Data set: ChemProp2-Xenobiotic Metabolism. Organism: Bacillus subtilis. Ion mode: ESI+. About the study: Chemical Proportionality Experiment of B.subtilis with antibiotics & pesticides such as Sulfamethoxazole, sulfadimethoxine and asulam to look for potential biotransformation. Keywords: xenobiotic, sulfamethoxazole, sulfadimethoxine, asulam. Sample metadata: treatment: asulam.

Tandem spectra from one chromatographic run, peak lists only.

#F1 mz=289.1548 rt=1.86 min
100.076: 0.044
118.065: 0.055
121.077: 0.050
149.107: 0.105
158.061: 0.041
159.092: 0.176
177.102: 0.361
190.122: 0.067
215.118: 0.087
221.862: 0.059
243.149: 0.069
253.134: 0.284
271.144: 1.000
289.158: 0.518

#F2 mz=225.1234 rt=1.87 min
69.070: 0.127
84.081: 1.000
86.061: 0.934
86.097: 0.292
96.081: 0.306
97.065: 0.313
129.066: 0.219
136.112: 0.182
141.066: 0.191
141.102: 0.125
169.134: 0.294
181.134: 0.276
197.129: 0.593
225.121: 0.692

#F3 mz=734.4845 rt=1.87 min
74.097: 1.000
147.186: 0.117
183.162: 0.523
184.166: 0.037
185.159: 0.488
294.226: 0.036

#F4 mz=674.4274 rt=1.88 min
74.097: 1.000
147.186: 0.130
183.163: 0.908
185.159: 0.175
292.227: 0.036
303.330: 0.054

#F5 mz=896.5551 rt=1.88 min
74.097: 0.820
147.186: 0.208
183.162: 1.000
184.166: 0.050
185.159: 0.526
292.228: 0.064
294.227: 0.063
296.222: 0.036
401.296: 0.079
403.291: 0.230
405.289: 0.118

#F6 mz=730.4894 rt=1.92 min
74.097: 1.000
147.186: 0.135
183.162: 0.864
185.159: 0.171
292.228: 0.050

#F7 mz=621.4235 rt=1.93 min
74.097: 1.000
147.186: 0.098
183.162: 0.503
185.159: 0.126

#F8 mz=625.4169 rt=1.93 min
74.097: 1.000
147.186: 0.096
183.162: 0.273
185.159: 0.348

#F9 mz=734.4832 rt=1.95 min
74.097: 1.000
147.186: 0.141
183.162: 0.596
184.165: 0.038
185.159: 0.538
294.224: 0.049

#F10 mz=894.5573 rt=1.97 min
74.097: 0.820
147.186: 0.173
183.162: 1.000
185.159: 0.298
292.227: 0.058
294.225: 0.051
401.293: 0.131
403.292: 0.220
405.289: 0.033

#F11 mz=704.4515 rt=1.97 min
63.890: 0.039
70.047: 0.039
74.097: 1.000
90.895: 0.040
147.186: 0.119
183.162: 0.696
185.159: 0.307
222.201: 0.054
222.223: 0.055
242.993: 0.048
334.756: 0.039
339.051: 0.041
620.022: 0.040
677.535: 0.049

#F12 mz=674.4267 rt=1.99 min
74.097: 1.000
147.186: 0.156
183.162: 0.760
185.159: 0.126
234.747: 0.037

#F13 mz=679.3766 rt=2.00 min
74.097: 0.734
96.079: 0.105
132.055: 1.000
134.052: 0.216
134.063: 0.044
147.186: 0.068
183.145: 0.051
183.163: 0.296
185.160: 0.082
205.144: 0.187
241.120: 0.184
243.118: 0.059
350.184: 0.064
352.186: 0.104

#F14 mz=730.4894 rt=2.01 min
74.097: 1.000
147.186: 0.141
183.162: 0.920
185.159: 0.181
292.228: 0.049

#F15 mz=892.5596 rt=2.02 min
74.097: 0.724
147.186: 0.176
183.162: 1.000
185.160: 0.121
220.063: 0.061
292.228: 0.087
401.293: 0.197
403.291: 0.134

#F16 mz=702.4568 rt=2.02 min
74.097: 1.000
147.186: 0.162
183.162: 0.913
185.159: 0.162
189.088: 0.033
209.981: 0.039
274.744: 0.033
347.779: 0.036
424.825: 0.031
451.967: 0.030

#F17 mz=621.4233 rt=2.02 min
74.097: 1.000
147.186: 0.089
183.162: 0.504
185.159: 0.123
217.224: 0.031

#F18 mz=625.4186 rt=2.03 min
74.097: 1.000
75.100: 0.033
147.186: 0.103
183.163: 0.259
185.159: 0.368

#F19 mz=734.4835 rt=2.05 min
74.097: 1.000
147.186: 0.123
183.162: 0.557
184.166: 0.031
185.159: 0.492
294.226: 0.040

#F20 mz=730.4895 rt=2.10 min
74.097: 1.000
147.186: 0.137
183.162: 0.849
185.159: 0.160
292.228: 0.045

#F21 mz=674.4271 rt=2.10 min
74.097: 1.000
147.185: 0.158
183.162: 0.820
185.160: 0.186
292.228: 0.034

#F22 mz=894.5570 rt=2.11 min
74.097: 0.832
147.186: 0.187
183.162: 1.000
185.159: 0.328
221.021: 0.039
292.229: 0.073
294.226: 0.048
401.293: 0.199
403.292: 0.231
405.289: 0.047

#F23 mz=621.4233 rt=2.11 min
74.097: 1.000
147.186: 0.090
183.162: 0.532
185.159: 0.135

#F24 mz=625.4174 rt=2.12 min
74.097: 1.000
147.186: 0.091
183.162: 0.250
185.159: 0.372

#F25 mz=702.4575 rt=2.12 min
74.097: 1.000
147.186: 0.156
183.162: 0.959
185.159: 0.155
292.227: 0.030

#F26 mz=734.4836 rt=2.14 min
74.097: 1.000
147.186: 0.130
183.162: 0.518
184.166: 0.034
185.159: 0.492
294.225: 0.040

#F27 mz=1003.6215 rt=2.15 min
74.097: 0.699
147.186: 0.197
183.162: 1.000
185.159: 0.293
223.243: 0.038
292.229: 0.052
294.226: 0.050
401.294: 0.252
403.292: 0.327
405.285: 0.040
680.829: 0.034
744.598: 0.036

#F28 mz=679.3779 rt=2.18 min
74.097: 0.676
96.079: 0.092
132.055: 1.000
134.052: 0.172
147.185: 0.051
183.163: 0.232
185.159: 0.078
205.144: 0.175
207.140: 0.049
241.121: 0.133
243.118: 0.039
303.320: 0.048
350.186: 0.094
352.184: 0.078

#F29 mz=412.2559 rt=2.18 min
57.071: 0.115
74.097: 1.000
303.315: 0.051

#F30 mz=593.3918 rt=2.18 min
71.049: 0.053
74.097: 1.000
80.885: 0.040
147.186: 0.098
183.163: 0.610
185.159: 0.108

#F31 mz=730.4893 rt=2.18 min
74.097: 1.000
147.186: 0.143
183.162: 0.924
185.159: 0.174
292.228: 0.050

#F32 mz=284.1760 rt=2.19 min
130.065: 0.048
225.102: 0.123
243.113: 1.000
284.175: 0.138

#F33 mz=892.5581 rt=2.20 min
74.097: 0.721
147.186: 0.140
183.162: 1.000
185.159: 0.127
292.227: 0.075
303.341: 0.041
401.294: 0.233
403.291: 0.137

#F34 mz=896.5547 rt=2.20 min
74.097: 1.000
147.186: 0.193
183.162: 0.973
184.165: 0.054
185.159: 0.600
186.162: 0.031
294.225: 0.073
401.294: 0.096
403.292: 0.257
405.289: 0.154

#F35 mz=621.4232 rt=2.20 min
74.097: 1.000
147.186: 0.089
183.162: 0.518
185.159: 0.121
217.226: 0.031

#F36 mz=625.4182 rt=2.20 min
74.097: 1.000
147.185: 0.102
183.162: 0.227
185.159: 0.367

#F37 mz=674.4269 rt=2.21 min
74.097: 1.000
77.909: 0.034
147.185: 0.141
183.162: 0.880
185.159: 0.110
239.854: 0.034
292.228: 0.046

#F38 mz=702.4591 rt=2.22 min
74.097: 1.000
121.155: 0.036
122.115: 0.037
146.120: 0.035
147.185: 0.155
147.826: 0.041
154.886: 0.035
183.163: 0.893
185.160: 0.177
292.228: 0.067
303.333: 0.063

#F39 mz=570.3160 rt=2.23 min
74.097: 0.607
96.079: 0.144
132.055: 1.000
134.052: 0.209
167.078: 0.043
183.162: 0.132
205.145: 0.106
243.118: 0.060
358.345: 0.045
521.751: 0.047

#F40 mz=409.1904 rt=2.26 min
57.070: 0.114
70.066: 0.039
74.097: 1.000
121.065: 0.052
163.007: 0.032
217.765: 0.077
303.329: 0.050

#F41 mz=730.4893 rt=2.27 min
74.097: 1.000
147.186: 0.128
183.162: 0.839
185.159: 0.168
292.228: 0.048

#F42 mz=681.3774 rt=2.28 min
74.097: 0.778
96.079: 0.074
132.055: 1.000
134.052: 0.509
147.185: 0.057
183.162: 0.237
185.160: 0.090
205.145: 0.133
207.142: 0.060
241.121: 0.124
243.118: 0.086
303.309: 0.065
303.344: 0.096
350.186: 0.059

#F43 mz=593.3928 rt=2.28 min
51.065: 0.045
65.881: 0.040
74.097: 1.000
104.925: 0.046
147.186: 0.095
183.162: 0.530
185.160: 0.122
221.263: 0.148
316.750: 0.047

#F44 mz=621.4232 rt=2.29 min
74.097: 1.000
147.186: 0.097
183.162: 0.539
185.159: 0.129

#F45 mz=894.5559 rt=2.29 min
74.097: 0.785
147.186: 0.169
183.162: 1.000
185.159: 0.299
292.228: 0.076
294.225: 0.036
401.294: 0.181
403.289: 0.189
405.289: 0.056

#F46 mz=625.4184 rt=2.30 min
74.097: 1.000
75.100: 0.034
147.186: 0.089
183.162: 0.262
185.159: 0.370

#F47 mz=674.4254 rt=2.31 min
74.097: 1.000
147.185: 0.129
183.162: 0.812
185.159: 0.151

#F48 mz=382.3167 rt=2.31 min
57.071: 0.068
59.050: 0.269
74.097: 1.000
117.091: 0.106

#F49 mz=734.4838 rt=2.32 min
74.097: 1.000
75.100: 0.031
147.186: 0.134
183.162: 0.542
184.166: 0.032
185.159: 0.515
294.225: 0.047

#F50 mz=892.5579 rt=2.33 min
74.097: 0.766
147.186: 0.111
183.162: 1.000
185.160: 0.146
292.229: 0.095
401.294: 0.257
403.290: 0.136

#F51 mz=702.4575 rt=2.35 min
66.937: 0.040
74.097: 1.000
119.905: 0.041
136.002: 0.043
147.185: 0.170
183.163: 0.976
185.159: 0.184
305.940: 0.047
584.219: 0.057

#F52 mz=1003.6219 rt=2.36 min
74.097: 0.591
95.981: 0.041
147.186: 0.100
183.162: 1.000
185.159: 0.281
201.163: 0.044
401.295: 0.232
403.290: 0.313
405.288: 0.088
848.484: 0.048

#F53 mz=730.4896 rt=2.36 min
74.097: 1.000
147.186: 0.139
183.162: 0.857
185.159: 0.176
292.228: 0.046

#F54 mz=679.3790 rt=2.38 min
74.097: 0.604
96.079: 0.077
132.055: 1.000
134.052: 0.164
183.163: 0.249
185.159: 0.064
205.145: 0.166
207.141: 0.040
241.120: 0.115
243.117: 0.065
350.186: 0.083
352.184: 0.071
444.148: 0.047
503.710: 0.035

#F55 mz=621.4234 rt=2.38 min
74.097: 1.000
147.186: 0.092
183.162: 0.507
185.159: 0.116

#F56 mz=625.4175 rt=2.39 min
74.097: 1.000
147.186: 0.095
183.163: 0.279
185.159: 0.409

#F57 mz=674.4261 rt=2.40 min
74.097: 1.000
147.185: 0.102
183.162: 0.813
185.159: 0.131
246.143: 0.031
292.226: 0.038
303.322: 0.042
320.323: 0.031
351.844: 0.032
401.296: 0.035

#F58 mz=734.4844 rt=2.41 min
74.097: 1.000
75.100: 0.039
147.186: 0.139
183.162: 0.512
184.165: 0.043
185.159: 0.514
294.225: 0.035

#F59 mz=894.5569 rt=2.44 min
74.097: 0.958
147.186: 0.166
183.162: 1.000
185.159: 0.322
220.058: 0.054
292.228: 0.065
294.226: 0.056
401.294: 0.172
403.291: 0.242
405.288: 0.043

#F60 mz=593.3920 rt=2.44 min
74.097: 1.000
147.185: 0.073
183.162: 0.570
185.160: 0.144
344.960: 0.051
504.463: 0.050
